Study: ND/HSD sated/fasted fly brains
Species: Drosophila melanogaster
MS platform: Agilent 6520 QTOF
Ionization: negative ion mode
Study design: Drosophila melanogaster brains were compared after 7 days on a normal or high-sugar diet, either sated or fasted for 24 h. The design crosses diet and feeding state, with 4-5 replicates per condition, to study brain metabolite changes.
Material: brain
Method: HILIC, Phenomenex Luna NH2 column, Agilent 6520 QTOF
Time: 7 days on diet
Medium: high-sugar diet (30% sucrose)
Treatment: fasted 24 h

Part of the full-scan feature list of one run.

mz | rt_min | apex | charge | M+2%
740.457 | 11.91 | 6.5e2 | - | -
736.464 | 11.93 | 1.3e3 | - | -
812.393 | 11.93 | 1.3e3 | - | -
186.113 | 11.93 | 1.1e3 | - | -
462.643 | 11.93 | 9.9e2 | - | -
440.873 | 11.93 | 8.0e2 | - | -
277.929 | 11.93 | 6.4e2 | - | -
382.719 | 11.95 | 2.0e3 | - | -
616.551 | 11.95 | 1.8e3 | - | -
578.560 | 11.95 | 1.7e3 | - | -
212.838 | 11.95 | 1.7e3 | - | -
520.602 | 11.95 | 1.5e3 | - | -
336.897 | 11.95 | 1.5e3 | - | -
96.922 | 11.95 | 1.5e3 | - | -
380.907 | 11.95 | 1.4e3 | - | -
680.503 | 11.95 | 1.4e3 | - | -
790.428 | 11.95 | 1.3e3 | - | -
697.465 | 11.95 | 1.3e3 | 2 | -
808.400 | 11.95 | 1.3e3 | - | -
198.955 | 11.95 | 1.2e3 | - | -
434.893 | 11.95 | 1.2e3 | 1 | 53
333.915 | 11.95 | 1.1e3 | - | -
580.558 | 11.95 | 9.4e2 | - | -
332.753 | 11.95 | 9.0e2 | - | -
696.473 | 11.95 | 8.2e2 | - | -
379.908 | 11.95 | 8.0e2 | - | -
522.600 | 11.95 | 7.8e2 | - | -
261.057 | 11.95 | 7.6e2 | - | -
806.401 | 11.95 | 7.3e2 | - | -
854.379 | 11.95 | 7.3e2 | - | -
576.564 | 11.96 | 2.0e3 | - | -
448.668 | 11.96 | 1.7e3 | - | -
518.605 | 11.96 | 1.7e3 | - | -
311.911 | 11.96 | 1.3e3 | - | -
566.582 | 11.96 | 1.3e3 | - | -
516.608 | 11.96 | 1.2e3 | - | -
284.774 | 11.96 | 1.1e3 | - | -
458.648 | 11.96 | 1.1e3 | - | -
674.511 | 11.96 | 1.0e3 | - | -
275.935 | 11.96 | 8.0e2 | - | -
390.709 | 11.96 | 7.6e2 | - | -
286.771 | 11.96 | 7.4e2 | - | -
692.484 | 11.96 | 7.2e2 | - | -
381.905 | 11.96 | 6.5e2 | - | -
460.647 | 11.98 | 1.4e3 | - | -
198.959 | 11.98 | 1.1e3 | - | -
738.463 | 11.98 | 9.4e2 | - | -
634.524 | 11.98 | 8.4e2 | - | -
694.476 | 11.98 | 7.7e2 | - | -
798.416 | 12.00 | 1.9e3 | - | -
274.793 | 12.00 | 8.3e2 | - | -
578.226 | 12.00 | 7.1e2 | - | -
286.912 | 12.00 | 7.0e2 | - | -
722.468 | 12.00 | 6.8e2 | - | -
1028.252 | 12.00 | 6.5e2 | - | -
313.908 | 12.01 | 1.4e3 | - | -
800.415 | 12.01 | 1.0e3 | - | -
678.505 | 12.05 | 1.7e3 | 1 | -
810.396 | 12.05 | 1.3e3 | - | -
574.567 | 12.05 | 1.3e3 | - | -
624.539 | 12.05 | 8.3e2 | - | -
970.295 | 12.05 | 6.4e2 | - | -
676.507 | 12.06 | 1.6e3 | - | -
556.596 | 12.06 | 1.5e3 | - | -
214.914 | 12.06 | 6.9e2 | - | -
793.444 | 12.06 | 6.8e2 | - | -
187.041 | 12.08 | 1.7e3 | - | -
252.833 | 12.08 | 8.9e2 | - | -
852.386 | 12.08 | 6.8e2 | - | -
608.599 | 12.10 | 1.2e3 | - | -
482.666 | 12.10 | 1.0e3 | - | -
490.682 | 12.11 | 1.9e3 | - | -
432.724 | 12.11 | 1.8e3 | - | -
318.802 | 12.11 | 1.3e3 | - | -
372.771 | 12.11 | 1.3e3 | - | -
260.843 | 12.11 | 1.2e3 | - | -
414.761 | 12.11 | 1.1e3 | - | -
983.995 | 12.11 | 1.1e3 | - | -
422.771 | 12.15 | 1.5e3 | - | -
200.889 | 12.15 | 1.5e3 | - | -
520.724 | 12.15 | 1.1e3 | - | -
356.802 | 12.15 | 1.0e3 | - | -
298.844 | 12.15 | 9.0e2 | - | -
296.925 | 12.15 | 8.9e2 | - | -
519.255 | 12.15 | 6.7e2 | - | -
282.971 | 12.15 | 6.6e2 | - | -
171.027 | 12.16 | 1.6e3 | - | -
238.888 | 12.16 | 1.3e3 | - | -
364.813 | 12.16 | 1.3e3 | - | -
364.892 | 12.16 | 1.2e3 | - | -
240.882 | 12.16 | 1.1e3 | - | -
420.772 | 12.16 | 1.1e3 | - | -
420.851 | 12.16 | 9.9e2 | - | -
402.809 | 12.16 | 9.9e2 | - | -
460.768 | 12.16 | 8.4e2 | - | -
478.737 | 12.16 | 8.0e2 | - | -
362.897 | 12.18 | 1.8e3 | - | -
444.899 | 12.18 | 1.6e3 | - | -
306.853 | 12.18 | 1.4e3 | - | -
146.982 | 12.18 | 1.4e3 | - | -
